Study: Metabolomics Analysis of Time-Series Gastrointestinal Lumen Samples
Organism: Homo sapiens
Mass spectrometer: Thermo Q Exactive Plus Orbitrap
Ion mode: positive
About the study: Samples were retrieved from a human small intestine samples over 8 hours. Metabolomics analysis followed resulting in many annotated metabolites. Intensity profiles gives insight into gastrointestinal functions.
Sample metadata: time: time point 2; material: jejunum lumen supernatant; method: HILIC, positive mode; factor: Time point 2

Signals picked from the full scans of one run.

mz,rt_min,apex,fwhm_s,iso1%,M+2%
142.1230,4.69,1.8e5,5,-,-
142.0041,4.70,2.2e5,2,-,-
105.0450,4.70,1.9e5,35,-,-
70.0420,4.70,1.8e5,4,-,-
214.1461,4.71,6.4e5,19,-,-
101.1156,4.71,1.4e5,5,-,-
214.9571,4.72,1.4e5,2,-,-
213.2280,4.72,1.4e5,2,-,-
98.0967,4.73,1.1e6,5,7,-
163.1332,4.74,1.2e6,17,-,-
130.1594,4.74,2.8e5,19,-,-
290.2696,4.76,1.9e5,21,-,-
214.1124,4.76,1.4e5,5,-,-
77.0388,4.76,1.8e6,8,-,-
214.0354,4.77,6.0e5,7,-,-
126.0552,4.77,2.5e5,5,-,-
142.0041,4.77,1.9e5,6,-,-
169.0612,4.77,1.5e5,4,-,-
290.2303,4.77,1.3e5,5,-,-
225.1238,4.78,2.2e6,5,-,-
95.0623,4.78,3.4e5,2,-,-
196.1339,4.78,1.8e5,5,-,-
93.0576,4.78,2.0e5,3,-,-
189.0738,4.79,2.6e5,3,-,-
80.0496,4.79,2.5e5,25,-,-
60.0447,4.80,9.8e5,4,-,-
211.0832,4.80,4.3e5,4,-,-
95.0624,4.80,3.5e5,3,-,-
226.1271,4.80,2.6e5,5,-,-
198.1772,4.80,2.4e5,2,-,-
214.0317,4.80,6.6e5,7,-,-
150.0917,4.80,2.6e5,7,-,-
382.1728,4.80,1.8e5,4,-,-
337.1151,4.80,1.6e5,10,-,-
78.0422,4.80,1.5e5,8,-,-
164.1367,4.80,1.4e5,16,-,-
144.9825,4.81,1.8e6,29,-,-
61.0400,4.81,6.9e5,26,-,-
214.1496,4.82,5.4e5,4,-,-
176.1286,4.82,4.9e5,4,-,-
308.2566,4.83,3.1e5,2,-,-
214.0710,4.83,2.8e5,32,-,-
137.0592,4.83,1.6e5,5,-,-
214.0676,4.83,1.7e5,24,-,-
214.1125,4.85,1.4e5,6,-,-
60.0447,4.86,1.1e6,3,-,-
142.0041,4.86,1.8e5,4,-,-
130.1594,4.86,2.6e5,14,-,-
102.1280,4.87,2.2e6,13,-,-
274.2748,4.87,5.4e5,30,-,-
213.2286,4.87,1.4e5,5,-,-
100.0783,4.87,1.5e5,1,-,-
196.1801,4.87,1.4e5,9,-,-
124.0872,4.88,4.8e5,14,-,-
214.0356,4.88,3.9e5,2,-,-
223.9886,4.88,2.6e5,30,-,-
142.0040,4.89,1.8e5,3,-,-
455.1172,4.90,1.4e5,3,-,-
268.2642,4.90,1.1e6,2,18,-
308.2570,4.90,1.3e5,2,-,-
86.0966,4.91,3.0e5,5,-,-
72.0809,4.91,2.2e5,54,-,-
166.0728,4.92,2.8e5,4,-,-
444.3805,4.93,1.6e5,14,-,-
214.1489,4.94,6.6e5,4,-,-
60.0448,4.96,1.2e6,3,-,-
116.1436,4.96,4.3e5,52,-,-
196.1807,4.96,1.3e5,3,-,-
214.0338,4.97,7.2e5,12,-,-
142.0041,4.97,1.9e5,5,-,-
146.1179,4.97,1.6e5,3,-,-
214.9570,4.97,1.5e5,4,-,-
336.1660,4.98,7.3e5,4,17,-
214.1092,4.98,3.1e5,25,-,-
313.0902,4.98,4.0e5,3,18,-
163.1332,4.99,1.1e6,33,-,-
308.1347,4.99,7.1e5,4,17,-
273.0976,4.99,1.4e5,3,-,-
226.1079,5.00,2.3e6,4,12,-
88.1123,5.00,1.7e6,6,-,-
94.0654,5.00,1.6e6,3,-,-
146.9807,5.00,9.3e5,35,-,-
214.1459,5.00,6.8e5,4,-,-
124.0872,5.00,5.2e5,14,-,-
97.0763,5.00,2.5e5,5,-,-
214.0607,5.00,1.8e5,4,-,-
116.1072,5.00,1.3e5,5,-,-
306.1191,5.00,1.6e6,5,13,-
311.0744,5.00,8.8e5,5,16,-
142.0041,5.00,2.0e5,13,-,-
124.0760,5.01,4.5e5,7,-,-
60.0641,5.01,3.6e5,22,-,-
253.0715,5.01,1.5e5,4,-,-
74.0966,5.02,1.7e6,4,-,-
118.1228,5.02,6.1e5,4,-,-
144.9825,5.03,1.9e6,8,-,-
88.1122,5.03,1.6e6,4,-,-
80.9480,5.03,1.6e5,15,-,-
74.0965,5.04,1.7e6,1,-,-
84.0809,5.04,9.3e5,4,-,-
